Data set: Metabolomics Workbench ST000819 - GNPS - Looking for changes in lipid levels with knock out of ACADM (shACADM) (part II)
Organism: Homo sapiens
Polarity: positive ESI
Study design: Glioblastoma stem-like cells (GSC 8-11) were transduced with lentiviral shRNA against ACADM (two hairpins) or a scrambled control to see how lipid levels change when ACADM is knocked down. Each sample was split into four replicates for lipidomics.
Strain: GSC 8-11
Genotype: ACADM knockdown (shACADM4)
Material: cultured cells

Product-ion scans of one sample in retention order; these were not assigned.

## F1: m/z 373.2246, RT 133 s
59.0625/4;158.9778/4;
215.1432/4;264.2415/5;
271.9416/13;285.2257/7;
295.1917/100;313.2351/4;
332.2730/7;355.2188/34;
355.3026/24;356.1118/12;
356.1328/5;356.2878/8

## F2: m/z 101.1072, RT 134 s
55.0577/9;56.0600/6;
59.0651/53;60.0464/13;
84.0892/15;101.1088/100

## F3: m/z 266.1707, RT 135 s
121.1063/5;139.0734/7;
146.0107/4;181.0164/6;
183.1150/5;213.1081/5;
224.1311/8;224.1426/4;
231.1149/5;231.1633/6;
248.1648/6;249.1458/4;
249.1636/14;266.1715/100

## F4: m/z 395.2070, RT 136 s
133.0906/22;195.1235/27;
196.1228/16;295.1930/18;
313.1650/20;313.1798/17;
335.1911/26;354.1874/26;
354.2313/18;377.1777/15;
377.1960/24;377.2405/16;
378.2710/20;378.3305/100

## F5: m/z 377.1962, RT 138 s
98.9765/4;214.9535/4;
256.9648/100;257.0989/4;
272.9192/2;274.9820/3;
295.1823/3;316.9796/3;
317.0135/3;317.0307/6;
317.1689/3;342.2917/3;
360.3021/4;377.1997/34

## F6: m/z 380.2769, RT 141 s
81.0200/14;94.0275/10;
150.0877/9;164.1023/9;
178.1201/14;192.1354/9;
193.1431/60;221.1743/46;
222.1460/82;238.1426/15;
250.1765/48;266.1726/16;
334.2714/22;380.2769/100

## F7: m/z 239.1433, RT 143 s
84.0803/3;105.0344/12;
110.0262/4;119.0877/3;
127.0532/8;152.1084/3;
163.0724/27;170.0813/11;
197.0827/3;197.0949/10;
197.1452/3;221.1712/4;
223.1339/3;239.1404/100

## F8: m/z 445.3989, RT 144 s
88.0763/8;88.1133/100;
325.2067/2;428.3710/4;
445.4006/82

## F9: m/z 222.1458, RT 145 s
87.0456/4;98.9738/4;
102.9736/17;121.0798/6;
143.9983/17;163.0382/7;
164.0706/7;178.1253/6;
180.1147/12;180.1503/6;
180.9764/28;180.9891/6;
187.0954/4;222.1480/100

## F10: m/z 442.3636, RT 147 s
59.0636/38;88.1138/9;
89.1163/2;155.0082/1;
311.2881/1;321.2097/5;
322.2118/8;327.2885/4;
382.2292/2;383.3199/2;
407.2570/5;407.3830/1;
425.3126/2;442.3638/100

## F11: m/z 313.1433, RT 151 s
59.0629/6;91.0557/57;
121.0255/3;149.0221/100;
193.1008/7;205.0876/38;
239.0695/9;267.1776/2;
278.2205/7;295.1034/3;
295.3102/3;296.2164/19;
296.2902/3;313.1460/57

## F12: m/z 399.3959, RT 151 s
173.0994/9;199.0724/24;
212.2014/13;290.2556/8;
299.1643/53;319.2990/11;
336.3266/34;337.2953/15;
338.9675/11;354.3350/100;
364.2833/13;381.3151/21;
382.3076/11;399.3977/59

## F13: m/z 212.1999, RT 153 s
89.0620/12;107.0852/5;
119.0592/7;121.1054/3;
129.0596/3;133.0808/9;
149.0637/5;151.0980/4;
168.1553/4;170.1313/3;
177.1237/3;195.0865/7;
195.1234/100;212.2023/21

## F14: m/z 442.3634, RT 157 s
59.0634/47;88.1135/17;
89.1146/3;155.0115/2;
297.2798/3;327.2915/7;
355.3423/1;384.3125/2;
407.2550/8;425.2351/1;
425.2653/2;425.3186/3;
425.3529/2;442.3636/100

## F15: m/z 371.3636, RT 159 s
59.0633/50;88.1165/4;
111.0428/4;116.0730/6;
129.0565/6;212.2004/9;
261.2504/3;310.3074/100;
319.2999/4;336.3297/26;
353.3568/4;354.2433/6;
354.3362/76;371.3596/85

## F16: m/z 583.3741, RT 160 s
184.1608/4;202.1096/1;
216.1239/5;253.1271/2;
284.1911/2;284.6842/1;
285.1843/3;305.7071/2;
325.7198/6;479.2199/4;
523.2477/11;566.4366/3;
567.3658/2;583.3735/100

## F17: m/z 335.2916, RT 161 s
59.0640/2;83.0916/1;
84.0793/1;88.1120/3;
123.0788/1;149.0281/8;
214.9553/2;256.9647/11;
277.2345/1;286.1720/1;
300.1753/7;317.2286/3;
335.2913/100

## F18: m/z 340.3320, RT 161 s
59.0625/100;88.1121/4;
98.9775/2;102.0901/4;
151.1473/1;211.0965/3;
298.1845/6;305.2474/4;
305.2672/3;322.2724/3;
323.2507/1;323.3108/12;
340.3293/63

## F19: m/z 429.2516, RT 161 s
295.1942/74;309.2092/5;
313.2003/3;339.2115/1;
351.2181/3;355.1609/1;
369.2333/13;383.3390/3;
411.2672/1;429.2488/100

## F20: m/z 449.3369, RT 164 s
59.0643/40;88.1096/1;
171.1160/2;175.1421/2;
313.1831/2;340.2733/2;
348.2328/3;389.2584/3;
414.2607/3;414.3420/3;
417.2623/3;432.3438/6;
432.3683/2;449.3387/100

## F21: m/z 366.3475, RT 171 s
59.0629/100;88.1130/21;
201.0443/12;223.1036/4;
257.2067/4;279.0926/62;
282.1841/3;283.1584/4;
306.1688/3;324.1981/6;
331.2580/6;349.2326/4;
349.2969/6;366.3478/71

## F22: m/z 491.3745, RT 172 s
133.0840/12;177.1139/7;
208.1051/4;243.1539/4;
251.1799/6;265.1644/5;
362.2221/12;370.7343/6;
448.2902/5;474.3541/6;
474.3967/5;474.4147/7;
482.8592/53;491.3730/100

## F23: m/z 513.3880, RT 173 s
89.0606/5;133.0846/11;
177.1150/5;221.1402/4;
283.1843/3;327.1988/10;
327.2138/3;328.2022/17;
384.2361/8;453.1941/7;
496.3588/4;496.3894/7;
504.8735/35;513.3936/100

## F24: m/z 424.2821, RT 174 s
96.9927/2;222.1221/2;
237.1494/33;239.1461/6;
265.1445/2;266.1507/11;
282.1461/2;297.2562/2;
310.1389/2;315.2627/3;
407.3211/5;422.2554/2;
422.2719/6;424.2824/100

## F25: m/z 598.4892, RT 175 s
88.1173/2;133.0855/6;
213.0464/2;213.1073/1;
213.1371/3;213.1553/3;
244.1863/1;358.2876/1;
371.2257/5;478.3326/2;
581.3173/2;581.3955/1;
581.4570/21;598.4821/100

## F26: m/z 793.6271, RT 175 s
206.1516/2;220.1665/3;
221.1748/28;222.1824/3;
248.1628/1;249.1709/2;
250.1777/27;266.1724/13;
362.3030/12;406.2927/10;
408.3081/100;793.6266/42

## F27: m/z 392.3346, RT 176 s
149.0238/30;150.0265/17;
162.1463/5;190.1806/6;
204.1937/23;205.2030/12;
206.2088/8;232.1869/7;
233.1942/8;234.2042/100;
250.1971/24;271.9443/8;
346.3298/9;392.3349/22

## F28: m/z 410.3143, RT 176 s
81.0173/5;221.1760/21;
222.1790/20;223.1823/20;
250.1766/12;251.1809/32;
252.1819/25;266.1713/7;
267.1812/9;268.1787/10;
364.3054/11;364.3211/5;
408.2971/16;410.3160/100

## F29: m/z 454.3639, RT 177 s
69.0471/55;253.2072/2;
355.3325/3;365.3267/2;
383.3304/6;401.3416/10;
413.2664/17;413.2976/2;
419.2657/9;419.3477/8;
419.3748/5;437.3911/2;
437.4375/3;454.3648/100

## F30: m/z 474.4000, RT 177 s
88.0770/5;88.1134/100;
89.0809/1;89.1165/24;
439.3767/1
